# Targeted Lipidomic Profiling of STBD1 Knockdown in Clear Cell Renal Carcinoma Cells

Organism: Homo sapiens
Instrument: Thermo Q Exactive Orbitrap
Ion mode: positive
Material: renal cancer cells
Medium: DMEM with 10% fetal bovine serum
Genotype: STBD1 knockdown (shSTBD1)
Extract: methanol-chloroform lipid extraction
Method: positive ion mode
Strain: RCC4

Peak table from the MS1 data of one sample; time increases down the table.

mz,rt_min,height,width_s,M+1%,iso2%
447.2483,2.32,1.7e5,10,26,-
407.2560,2.32,1.4e5,11,19,-
299.2582,2.32,1.1e5,11,16,-
466.3307,2.32,4.6e4,13,33,-
534.4524,2.35,2.3e5,10,41,-
760.5791,2.35,8.6e4,13,42,-
501.4995,2.35,6.0e4,13,33,-
358.3912,2.35,5.8e4,11,-,-
405.2039,2.35,4.5e4,15,-,-
358.3865,2.35,4.1e4,10,-,-
774.5757,2.35,3.7e4,10,-,-
453.2292,2.38,2.4e5,49,-,-
370.4045,2.38,2.0e5,11,29,-
380.3500,2.38,1.4e5,10,27,-
300.2898,2.38,1.3e5,10,25,-
352.1084,2.38,1.0e5,55,-,-
672.5265,2.38,1.0e5,11,44,11
312.3626,2.38,1.0e5,10,20,-
716.5530,2.38,9.4e4,13,43,-
435.3950,2.38,7.7e4,11,25,-
698.5002,2.38,4.7e4,13,57,-
306.2043,2.38,4.2e4,15,-,-
676.4558,2.38,4.0e4,15,63,-
413.2667,2.38,3.7e4,125,-,-
537.3340,2.38,3.6e4,11,-,-
341.3528,2.40,2.8e5,11,23,-
723.5425,2.40,9.0e4,18,73,-
475.3874,2.40,5.4e4,10,29,-
338.0928,2.40,4.6e4,44,-,-
307.3108,2.40,3.3e4,10,-,-
796.5894,2.43,3.5e4,23,80,-
313.3579,2.46,2.2e5,21,23,-
490.4598,2.46,1.8e5,13,37,-
628.5001,2.46,1.1e5,11,35,-
470.2156,2.46,5.6e4,8,28,44
427.3036,2.46,5.4e4,13,-,-
395.4363,2.46,4.0e4,11,37,-
408.2934,2.48,5.3e5,10,29,4
430.2756,2.48,1.9e5,10,25,7
321.3267,2.48,7.0e4,11,30,-
452.3136,2.48,3.3e4,16,-,-
428.3738,2.51,1.6e5,13,26,-
326.3056,2.51,1.4e5,10,22,-
546.3539,2.51,1.3e5,15,30,-
371.1015,2.51,3.6e4,12,-,-
245.7334,2.51,3.6e4,10,-,-
314.3419,2.54,3.9e5,10,22,-
346.3471,2.54,2.1e5,12,31,-
584.4740,2.54,1.0e5,12,32,-
399.3948,2.54,6.5e4,12,27,-
376.3189,2.57,4.3e5,12,22,-
354.3369,2.57,2.5e5,13,25,-
336.3263,2.57,1.6e5,12,22,-
540.4479,2.57,8.5e4,13,36,-
392.2930,2.57,7.5e4,12,24,-
563.3501,2.57,3.9e4,10,37,-
579.5451,2.57,3.2e4,12,37,-
550.3877,2.59,1.2e5,12,32,-
398.3745,2.59,4.0e4,12,-,-
557.5625,2.62,1.1e5,12,34,-
752.5638,2.62,9.2e4,23,95,-
482.3249,2.65,4.1e5,12,29,5
369.3843,2.65,2.5e5,12,23,-
496.4215,2.65,7.3e4,13,24,-
399.3087,2.65,4.9e4,10,-,-
504.3068,2.65,4.7e4,12,29,-
526.2890,2.65,3.7e4,10,-,-
374.3633,2.68,1.9e5,12,24,-
298.3471,2.68,8.2e4,12,24,-
478.4392,2.68,7.2e4,12,31,-
284.3314,2.71,1.5e5,10,21,-
408.3953,2.71,1.2e5,12,30,-
803.5982,2.71,3.8e4,25,74,-
260.2375,2.73,4.0e4,8,-,-
660.4050,2.73,3.3e4,12,58,-
818.6215,2.73,3.0e4,12,-,-
282.2793,2.76,1.0e5,15,20,-
372.3475,2.76,5.5e4,13,24,-
413.4105,2.76,5.2e4,12,-,-
774.5950,2.76,3.2e4,10,46,-
724.5897,2.79,6.7e4,8,37,-
452.3952,2.79,6.0e4,15,24,-
713.5851,2.79,3.4e4,8,-,-
712.5146,2.79,3.1e4,8,-,-
691.5301,2.82,2.8e5,8,45,11
353.2665,2.82,1.6e5,11,19,-
713.5121,2.82,1.1e5,8,48,-
415.2359,2.82,8.1e4,10,25,-
256.2271,2.82,6.7e4,11,19,-
690.5334,2.82,6.4e4,8,-,-
717.5468,2.82,6.3e4,8,52,-
686.5749,2.82,6.2e4,8,-,-
323.3423,2.82,4.7e4,11,-,-
730.5681,2.82,4.0e4,11,39,-
520.1714,2.82,3.4e4,10,-,-
453.2996,2.82,3.3e4,8,-,-
781.5848,2.84,1.8e5,21,76,-
530.4058,2.84,1.3e5,13,39,-
398.3630,2.84,3.8e4,10,-,-
658.4866,2.84,3.7e4,31,-,-
717.1876,2.84,3.5e4,6,-,-
483.2247,2.84,3.3e4,10,-,-
589.3657,2.84,3.3e4,10,-,-
266.1727,2.87,6.2e5,11,12,-
221.1750,2.87,5.2e5,11,12,-
362.3030,2.87,4.3e5,11,21,-
445.4003,2.87,4.2e5,11,26,8
211.1693,2.87,3.4e5,11,15,-
431.3847,2.87,3.3e5,11,24,-
271.2268,2.87,3.2e5,11,21,-
406.2931,2.87,3.0e5,11,25,-
227.2118,2.87,2.7e5,11,17,-
417.3689,2.87,2.4e5,11,25,-
457.4731,2.87,1.9e5,13,33,6
210.1853,2.87,1.5e5,11,14,-
222.1829,2.87,1.3e5,10,16,-
244.1908,2.87,1.2e5,11,-,-
487.4475,2.87,1.0e5,10,33,-
236.1620,2.87,9.5e4,10,-,-
459.4159,2.87,8.6e4,10,32,-
508.3769,2.87,8.0e4,14,30,-
220.1671,2.87,7.9e4,13,-,-
334.3081,2.87,7.5e4,10,-,-
229.1799,2.87,6.8e4,11,-,-
639.1395,2.87,5.2e4,10,-,-
249.1700,2.87,4.9e4,10,-,-
206.1515,2.87,4.0e4,11,-,-
227.1642,2.87,3.6e4,13,-,-
609.7887,2.87,3.4e4,28,-,-
854.6318,2.87,3.3e4,25,90,-
430.3643,2.90,5.9e5,11,27,4
226.1801,2.90,2.2e5,11,13,-
270.2428,2.90,1.5e5,13,21,-
383.3997,2.90,8.8e4,11,25,-
473.4318,2.90,7.2e4,10,28,-
371.1014,2.90,6.3e4,11,32,21
237.1489,2.90,6.3e4,11,-,-
368.3159,2.90,5.3e4,10,-,-
356.3888,2.90,4.7e4,14,-,-
686.5421,2.90,4.4e4,11,30,-
833.1203,2.90,4.1e4,20,-,-
812.1099,2.90,4.0e4,21,-,-
386.3264,2.90,3.7e4,13,-,-
673.4963,2.90,3.5e4,15,-,-
424.2826,2.92,9.6e5,11,26,6
209.1537,2.92,1.3e5,11,14,-
444.3800,2.92,7.5e4,10,-,-
208.1697,2.92,5.8e4,11,-,-
266.1524,2.92,3.5e4,11,-,-
501.4995,2.95,1.3e5,13,36,-
284.2949,2.95,6.6e4,13,20,-
351.3736,2.98,5.9e4,11,-,-
832.6182,2.98,4.4e4,21,42,-
493.4483,2.98,4.0e4,10,-,-
670.3099,2.98,3.8e4,13,-,-
356.3525,3.00,1.1e5,10,25,-
344.2620,3.00,5.4e4,15,34,-
340.3578,3.00,4.9e4,8,28,-
653.2834,3.00,4.1e4,13,37,-
642.5158,3.00,3.2e4,15,48,-
428.4104,3.00,3.1e4,14,-,-
411.3084,3.03,3.7e5,11,23,-
510.3926,3.06,2.1e5,15,28,6
658.8209,3.06,3.2e4,29,63,-
466.3299,3.09,5.9e5,11,26,-
810.6055,3.09,1.7e5,23,95,-
488.3129,3.09,5.8e4,11,-,-
510.2940,3.09,5.2e4,13,31,-
598.4896,3.09,3.4e4,13,31,-
691.4187,3.09,3.1e4,13,-,-
250.1778,3.14,8.0e5,11,14,-
424.2826,3.14,5.4e5,11,24,7
244.1908,3.14,4.4e5,11,18,-
266.1727,3.14,3.9e5,11,17,-
221.1751,3.14,3.6e5,11,13,-
362.3030,3.14,2.9e5,11,24,-
287.2218,3.14,1.1e5,11,21,-
227.2117,3.14,1.0e5,11,19,-
237.1489,3.14,9.5e4,11,-,-
236.1620,3.14,9.4e4,11,-,-
270.2428,3.14,8.8e4,11,21,-
294.1676,3.14,8.5e4,11,-,-
220.1671,3.14,7.8e4,11,-,-
222.1829,3.14,7.4e4,11,-,-
245.1748,3.14,6.6e4,11,-,-
210.1853,3.14,6.4e4,11,-,-
334.3083,3.14,5.5e4,11,-,-
340.3212,3.14,3.8e4,10,-,-
566.0968,3.14,3.8e4,25,-,-
229.1799,3.14,3.7e4,11,-,-
876.5904,3.14,3.7e4,19,113,-
883.6528,3.14,3.5e4,26,94,-
614.4604,3.14,3.4e4,25,-,-
643.8113,3.14,3.3e4,23,135,-
430.3644,3.17,3.0e5,11,22,-
211.1693,3.17,2.1e5,11,-,-
271.2268,3.17,2.0e5,11,20,-
445.4003,3.17,1.8e5,11,-,-
226.1801,3.17,1.4e5,13,14,-
431.3848,3.17,1.3e5,11,34,-
